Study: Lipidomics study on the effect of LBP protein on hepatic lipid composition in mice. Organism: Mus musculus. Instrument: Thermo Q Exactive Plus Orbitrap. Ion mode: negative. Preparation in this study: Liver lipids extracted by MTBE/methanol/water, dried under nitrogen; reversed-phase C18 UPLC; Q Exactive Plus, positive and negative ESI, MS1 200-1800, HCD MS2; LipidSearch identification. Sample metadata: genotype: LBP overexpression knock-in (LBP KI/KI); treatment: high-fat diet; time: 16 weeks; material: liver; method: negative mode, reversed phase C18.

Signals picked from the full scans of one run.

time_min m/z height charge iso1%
9.65 984.5439 9.8e4 - -
9.65 926.5093 7.2e4 - -
9.65 282.2498 5.8e4 - -
9.65 203.0906 4.8e4 - -
9.65 395.8912 4.8e4 - -
9.68 870.4759 2.1e5 1 51
9.68 1012.4686 1.8e5 1 40
9.68 798.4783 1.8e5 1 41
9.68 938.4648 1.3e5 1 72
9.68 866.4628 1.2e5 - -
9.68 886.4501 1.1e5 - -
9.68 866.5865 9.9e4 - -
9.68 860.4682 9.4e4 - -
9.68 954.4367 8.4e4 - -
9.68 892.4668 8.2e4 - -
9.68 1080.4555 8.0e4 - -
9.68 1006.4523 7.9e4 - -
9.68 600.5176 6.9e4 - -
9.68 859.5254 6.1e4 - -
9.68 841.5188 5.3e4 - -
9.68 922.4907 4.9e4 - -
9.68 856.5078 4.4e4 - -
9.70 226.9640 1.2e5 - -
9.70 238.8682 4.5e4 - -
9.72 650.3980 2.9e5 1 39
9.72 568.4915 2.7e5 1 41
9.72 558.4621 1.6e5 - -
9.72 559.4689 1.4e5 - -
9.72 247.8080 1.1e5 - -
9.72 592.8329 8.8e4 - -
9.72 371.8985 7.0e4 - -
9.72 300.8999 6.5e4 - -
9.72 375.8754 5.0e4 - -
9.72 472.8303 4.4e4 - -
9.75 276.7972 1.6e5 - -
9.75 211.8809 1.5e5 - -
9.75 745.4801 1.3e5 1 46
9.75 508.8720 8.9e4 - -
9.75 400.9063 7.1e4 - -
9.75 372.8989 7.0e4 - -
9.75 262.8778 6.7e4 - -
9.75 504.8624 6.6e4 - -
9.75 439.8857 6.5e4 - -
9.75 249.8061 6.2e4 - -
9.75 384.8723 5.6e4 - -
9.75 443.8626 5.6e4 - -
9.75 576.8600 5.6e4 - -
9.75 536.8809 5.0e4 - -
9.75 624.8653 3.8e4 - -
9.77 446.9029 2.9e5 - -
9.77 514.8896 2.2e5 - -
9.77 367.9039 1.8e5 - -
9.77 362.9385 1.4e5 - -
9.77 306.9169 1.4e5 - -
9.77 588.8944 1.4e5 - -
9.77 799.5448 1.3e5 - -
9.77 749.5279 1.2e5 - -
9.77 582.8770 1.2e5 - -
9.77 322.9020 1.1e5 - -
9.77 598.8505 1.0e5 - -
9.77 402.8822 1.0e5 - -
9.77 442.8913 9.5e4 - -
9.77 524.8451 9.4e4 - -
9.77 440.8857 9.1e4 - -
9.77 368.8869 8.5e4 - -
9.77 1223.7566 8.3e4 - -
9.77 374.9040 8.1e4 - -
9.77 656.8815 6.8e4 - -
9.77 390.8894 6.3e4 - -
9.77 1478.8627 6.2e4 - -
9.77 308.9139 6.2e4 - -
9.77 650.8645 6.0e4 - -
9.77 452.8604 4.9e4 - -
9.77 336.9396 4.8e4 - -
9.77 578.8651 4.8e4 - -
9.77 356.9191 4.7e4 - -
9.77 400.8451 4.4e4 - -
9.77 572.8501 4.3e4 - -
9.79 310.9288 3.2e5 - -
9.79 520.9068 2.3e5 - -
9.79 462.8754 1.8e5 - -
9.79 530.8625 1.4e5 - -
9.79 699.4739 1.3e5 1 65
9.79 238.9299 9.9e4 - -
9.79 436.8745 9.5e4 - -
9.79 384.8592 8.9e4 - -
9.79 388.8714 8.3e4 - -
9.79 468.8933 7.7e4 - -
9.79 510.8782 6.4e4 - -
9.79 430.9253 6.1e4 - -
9.79 1038.4836 6.0e4 - -
9.79 903.5123 5.9e4 - -
9.79 332.9196 5.4e4 - -
9.79 314.9304 5.2e4 - -
9.79 393.8912 5.0e4 - -
9.79 208.0632 4.1e4 - -
9.79 396.8897 3.8e4 - -
9.81 981.5651 2.6e5 1 63
9.81 254.9149 1.6e5 - -
9.81 906.5795 1.6e5 - -
